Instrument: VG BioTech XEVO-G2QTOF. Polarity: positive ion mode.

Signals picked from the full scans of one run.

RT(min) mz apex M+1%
9.19 497.312 5.7e2 -
9.19 130.052 4.8e2 -
9.19 354.272 1.0e3 -
9.20 130.050 5.2e2 -
9.20 521.337 4.8e2 -
9.20 553.277 8.3e2 23
9.20 261.223 1.1e3 -
9.21 335.260 6.3e2 26
9.21 354.274 6.5e2 -
9.26 111.525 5.1e2 -
9.27 478.294 8.6e2 26
9.28 90.507 6.6e2 -
9.29 520.347 8.4e2 40
9.30 478.294 7.5e2 -
9.39 130.050 6.2e2 -
9.41 90.506 8.0e2 -
9.41 184.986 1.1e3 -
9.45 186.982 4.9e2 17
9.47 139.989 8.1e2 -
9.47 90.507 8.1e2 -
9.51 130.050 5.6e2 -
9.54 279.234 7.0e2 -
9.55 279.234 5.8e2 -
9.58 255.231 5.4e2 -
9.60 533.232 5.0e2 -
9.61 354.411 1.0e3 -
9.61 540.333 5.8e2 -
9.61 436.258 6.5e2 -
9.62 435.254 1.5e3 -
9.64 436.257 5.5e2 -
9.65 111.522 7.0e2 -
9.67 354.407 5.4e2 -
9.69 186.982 5.1e2 -
9.70 90.508 5.4e2 -
9.73 130.050 6.4e2 -
9.73 90.508 5.3e2 -
9.80 112.519 4.8e2 -
9.80 454.294 9.2e2 -
9.83 497.345 5.2e2 -
9.89 496.332 5.5e2 -
9.89 277.217 1.1e3 -
9.90 496.340 8.3e2 -
9.90 295.227 6.4e2 -
9.90 295.232 6.5e2 17
9.90 522.358 8.3e2 32
9.91 184.986 1.2e3 -
9.92 295.228 6.2e2 -
9.93 130.051 6.4e2 -
9.95 184.989 6.3e2 -
10.00 186.983 4.8e2 -
10.01 90.509 6.5e2 -
10.07 184.986 1.3e3 -
10.10 149.023 1.3e3 -
10.12 90.506 8.3e2 -
10.12 186.982 5.4e2 -
10.13 139.989 9.1e2 -
10.13 130.050 7.2e2 -
10.13 113.017 5.8e2 -
10.16 283.263 5.3e2 -
10.17 186.982 5.2e2 -
10.18 283.265 5.0e2 -
10.20 112.518 6.0e2 -
10.20 90.507 6.6e2 -
10.21 186.983 5.5e2 -
10.27 283.261 5.5e2 -
10.27 112.520 5.2e2 -
10.30 283.264 8.6e2 -
10.30 139.986 6.7e2 -
10.30 141.985 4.9e2 -
10.31 163.040 5.0e2 -
10.36 186.983 5.0e2 -
10.36 251.142 5.4e2 -
10.42 283.266 7.3e2 -
10.42 90.507 8.7e2 -
10.44 283.262 5.9e2 -
10.46 173.133 5.9e2 -
10.47 283.268 7.4e2 -
10.47 186.984 5.1e2 -
10.47 283.261 6.9e2 -
10.49 255.212 5.3e2 -
10.50 130.050 7.9e2 -
10.51 283.263 6.2e2 -
10.52 284.911 5.2e2 -
10.55 112.519 5.8e2 -
10.56 283.265 7.2e2 -
10.57 223.987 6.2e2 -
10.59 90.506 5.7e2 -
10.61 283.263 9.4e2 -
10.64 223.989 4.9e2 -
10.66 90.503 5.9e2 -
10.68 223.988 5.4e2 -
10.72 131.533 5.3e2 -
10.73 184.986 1.3e3 -
10.73 111.522 8.7e2 -
10.73 139.987 8.4e2 -
10.73 186.981 5.8e2 -
10.75 139.988 1.0e3 -
10.75 184.984 1.1e3 -
10.75 90.506 8.9e2 -
10.77 113.017 5.3e2 -
10.77 141.985 5.6e2 -
10.77 90.508 5.5e2 -
10.80 267.267 6.0e2 -
10.80 607.255 6.4e2 -
10.81 607.245 5.2e2 -
10.83 255.234 5.2e2 -
10.83 524.372 5.9e2 -
10.84 281.247 5.7e2 -
10.86 171.147 5.5e2 -
10.86 281.250 1.0e3 -
10.86 255.232 7.9e2 -
10.87 570.607 7.1e2 -
10.87 280.264 1.2e3 -
10.87 570.596 7.2e2 -
10.88 171.151 6.4e2 -
10.88 381.240 4.9e2 -
10.89 281.247 9.6e2 -
10.89 337.275 1.2e3 -
10.89 245.226 8.2e2 -
10.89 284.270 6.5e2 -
10.89 547.360 6.4e2 39
10.89 570.457 5.0e2 -
10.89 265.254 7.0e2 -
10.89 421.359 6.1e2 -
10.89 171.153 5.3e2 -
10.90 249.258 7.8e2 -
10.90 153.128 6.2e2 -
10.90 503.336 5.9e2 -
10.90 297.243 5.8e2 -
10.90 605.268 6.6e2 -
10.90 355.285 1.0e3 -
10.93 421.352 7.6e2 -
10.93 503.329 6.9e2 -
10.93 415.282 5.4e2 -
10.93 422.389 4.8e2 -
10.93 377.326 1.3e3 -
10.93 415.287 6.8e2 -
10.93 182.126 5.1e2 -
10.93 352.321 8.4e2 36
10.93 163.111 8.1e2 -
10.93 482.405 7.8e2 -
10.93 255.232 5.8e2 -
10.94 383.259 1.5e3 -
10.94 634.416 1.0e3 -
10.94 382.250 6.0e2 -
10.94 503.336 5.5e2 -
10.94 435.289 1.0e3 29
10.94 601.435 7.7e2 -
10.94 365.247 6.4e2 -
10.94 399.250 5.5e2 -
10.94 587.411 5.4e2 -
10.94 233.154 6.8e2 -
10.94 570.454 6.1e2 -
10.94 377.316 6.0e2 -
10.94 291.193 4.8e2 -
10.94 167.107 9.2e2 -
10.94 591.383 6.5e2 -
10.94 631.407 5.9e2 -
10.94 526.430 6.9e2 -
10.94 503.344 6.1e2 -
10.94 582.397 6.0e2 -
10.94 395.256 5.9e2 -
10.95 291.197 7.4e2 -
10.95 655.375 5.1e2 -
10.95 235.135 4.9e2 -
10.95 423.290 8.5e2 42
10.95 662.418 8.2e2 60
10.95 315.196 6.3e2 -
10.95 482.412 5.9e2 -
10.95 635.424 5.7e2 -
10.95 316.201 5.6e2 -
10.95 435.287 7.7e2 -
10.95 299.200 6.4e2 -
10.95 382.246 5.2e2 -
10.95 383.252 1.2e3 -
10.95 581.396 9.7e2 -
10.95 284.267 1.2e3 15
10.96 621.272 7.8e2 -
10.96 459.303 6.6e2 -
10.96 381.243 9.6e2 -
10.96 333.304 5.3e2 -
10.96 255.235 5.2e2 -
10.96 503.331 7.0e2 -
10.96 163.112 6.6e2 -
10.96 635.413 5.9e2 -
10.96 631.402 5.1e2 -
10.96 598.627 7.2e2 -
10.96 354.410 4.8e2 -
10.97 297.246 5.5e2 -
10.97 605.274 8.3e2 -
10.97 482.404 8.2e2 -
10.97 570.462 5.0e2 -
10.97 438.379 6.3e2 -
10.97 382.251 6.1e2 -
10.97 268.266 5.9e2 -
10.97 653.305 1.0e3 -
10.97 317.215 6.9e2 -
10.97 279.229 5.0e2 -
10.98 615.412 1.0e3 -
10.98 600.423 6.2e2 -
10.98 438.372 5.5e2 -
10.98 281.247 1.4e3 -
10.98 621.264 6.2e2 -
10.98 503.338 6.7e2 -
10.98 459.308 6.9e2 -
10.98 652.250 6.4e2 -
10.98 605.269 6.7e2 -
10.99 415.288 5.3e2 -
10.99 653.260 1.6e3 42
10.99 149.024 1.1e3 -
10.99 279.234 5.1e2 -
11.00 102.126 6.4e2 -
11.00 616.416 4.8e2 -
11.00 284.263 1.0e3 -
11.00 179.069 5.1e2 -
11.00 281.248 1.4e3 -
11.00 415.281 7.2e2 -
11.00 615.407 5.6e2 -
11.00 694.192 5.4e2 -
11.00 371.256 4.9e2 -
11.01 693.177 9.6e2 -
11.01 171.151 8.4e2 -
11.01 676.229 5.7e2 -
11.01 653.247 5.6e2 -
11.01 794.234 1.6e3 -
11.01 1273.517 5.8e2 -
11.01 626.652 5.5e2 -
11.01 616.405 5.2e2 -
11.01 694.181 4.9e2 -
11.02 777.265 1.2e3 -
11.02 731.151 6.0e2 -
11.02 600.419 5.0e2 -
11.02 676.220 7.9e2 -
11.02 710.207 9.0e2 -
11.02 224.166 6.5e2 -
11.02 675.221 1.6e3 -
11.02 693.183 1.1e3 -
11.03 377.328 6.3e2 -
11.03 763.235 5.5e2 -
11.03 777.241 1.5e3 46
11.03 235.178 5.7e2 -
11.03 339.341 1.1e3 -
11.03 171.144 7.3e2 -
11.03 621.274 8.4e2 -
11.03 778.257 5.9e2 -
11.04 171.153 5.5e2 -
11.04 171.149 1.2e3 -
11.04 617.425 4.8e2 -
11.04 279.226 5.1e2 -
11.04 615.398 5.0e2 -
11.04 653.295 1.5e3 37
11.04 356.352 6.6e2 -
11.04 777.229 4.9e2 -
11.05 413.366 8.0e2 -
11.05 610.273 7.2e2 -
11.05 354.412 5.1e2 -
11.06 354.406 5.9e2 -
11.06 391.279 6.2e2 -
11.06 267.269 1.6e3 -
11.06 615.398 5.5e2 -
11.06 600.414 5.4e2 -
11.07 611.321 5.3e2 -
11.07 608.264 5.1e2 -
11.07 637.258 1.4e3 -
11.07 149.024 9.5e2 -
11.07 181.122 1.4e3 -
11.07 271.284 6.1e2 -
11.08 224.169 5.9e2 -
11.08 207.160 5.6e2 -
11.08 667.280 1.1e3 45
11.08 626.264 7.8e2 -
11.08 257.262 7.6e2 -
11.08 149.024 7.4e2 -
11.08 793.224 6.7e2 36
11.09 626.279 4.9e2 -
11.09 667.295 7.8e2 -
11.09 379.335 5.7e2 -
11.09 667.268 1.1e3 40
11.09 271.286 8.6e2 -
11.09 257.269 6.3e2 -
11.09 1240.534 5.5e2 -
11.09 281.245 6.4e2 -
11.10 637.267 8.2e2 -
11.10 669.258 7.5e2 -
11.10 638.270 5.1e2 -
11.11 653.264 8.8e2 -
11.11 153.141 5.5e2 -
11.11 1240.518 1.2e3 -
11.11 660.245 6.9e2 -
11.11 793.232 6.7e2 70
11.11 207.158 4.9e2 -
11.11 1279.485 8.0e2 110
11.11 130.158 6.1e2 -
11.11 153.139 5.6e2 -
11.12 637.259 6.8e2 -
11.12 654.273 5.4e2 -
11.12 651.275 5.2e2 -
11.12 265.253 7.1e2 -
11.12 660.228 1.1e3 34
11.12 653.287 1.6e3 -
11.12 284.295 5.3e2 -
11.13 793.242 7.4e2 -
11.13 283.261 6.2e2 -
11.13 637.269 5.3e2 -
11.14 654.300 9.0e2 -
11.14 610.273 7.8e2 -
11.14 267.270 6.5e2 -
11.14 283.287 8.4e2 -
11.14 624.278 6.8e2 -
11.14 659.213 7.2e2 -
11.14 254.155 5.2e2 -
11.15 660.233 7.2e2 -
11.16 181.123 1.4e3 -
11.16 615.408 7.7e2 56
11.16 235.180 5.0e2 -
11.16 399.166 4.9e2 -
11.16 224.167 8.2e2 -
11.16 381.243 5.4e2 -
11.16 281.247 4.9e2 -
11.17 146.981 1.1e3 -
11.17 207.162 5.9e2 -
11.17 153.139 7.4e2 -
11.17 142.096 4.9e2 -
11.17 273.132 5.6e2 -
11.18 623.285 1.4e3 -
11.18 609.281 5.4e2 33
11.18 615.405 7.0e2 27
11.18 638.266 5.4e2 59
11.18 637.283 5.8e2 -
11.19 631.234 9.8e2 -
11.19 624.286 6.4e2 -
11.19 590.259 9.5e2 -
11.19 272.279 8.6e2 -
11.19 637.265 1.2e3 -
11.20 605.408 5.5e2 -
11.20 224.165 9.0e2 -
11.20 631.221 7.2e2 -
11.20 649.425 6.1e2 -
11.21 590.249 1.5e3 -
11.21 623.285 8.2e2 -
11.22 149.024 5.0e2 -
11.22 130.160 7.3e2 -
11.22 637.257 5.3e2 -
11.22 622.273 6.4e2 -
11.22 662.423 6.4e2 -
11.22 354.411 5.8e2 -
11.22 207.161 5.8e2 -
11.23 451.283 1.1e3 43
11.23 480.287 7.0e2 29
11.23 615.406 9.2e2 -
11.23 381.242 8.3e2 -
11.23 163.112 8.3e2 -
11.23 617.419 6.9e2 -
11.24 240.162 5.9e2 -
11.24 592.256 8.4e2 -
11.24 601.421 6.0e2 -
11.24 662.413 9.1e2 -
11.24 467.280 5.1e2 -
11.24 207.159 5.8e2 -
11.24 451.287 1.1e3 -
11.24 592.273 8.7e2 -
11.24 615.399 8.0e2 -
11.24 590.244 6.5e2 -
11.24 245.113 5.8e2 -
11.25 338.337 4.8e2 -
11.25 601.417 5.6e2 -
11.25 451.279 6.5e2 -
11.26 592.266 8.4e2 -
11.26 299.699 8.5e2 -
11.26 381.245 5.1e2 -
11.26 293.248 5.1e2 -
11.26 354.407 6.6e2 -
11.26 224.164 8.1e2 -
11.27 479.275 1.1e3 -
11.27 245.116 8.2e2 -
11.27 142.123 5.4e2 -
11.27 271.272 5.2e2 -
11.28 384.342 6.8e2 -
11.28 589.250 1.0e3 -
11.28 615.414 6.2e2 -
11.29 224.167 7.9e2 -
11.30 384.350 1.4e3 -
11.30 422.303 1.3e3 -
11.30 207.159 5.8e2 -
11.30 829.488 7.1e2 -
11.30 289.143 5.1e2 -
11.30 661.417 1.2e3 -
11.30 827.472 1.2e3 -
11.30 680.255 8.7e2 -
11.31 354.409 6.2e2 -
11.31 163.111 7.2e2 -
11.31 616.405 6.6e2 -
11.32 299.703 8.3e2 -
11.32 381.243 1.0e3 -
11.32 662.400 6.4e2 -
11.32 1283.509 4.9e2 -
11.32 601.416 4.9e2 -
11.33 451.285 8.0e2 -
11.33 299.699 7.3e2 -
11.33 615.403 1.1e3 -
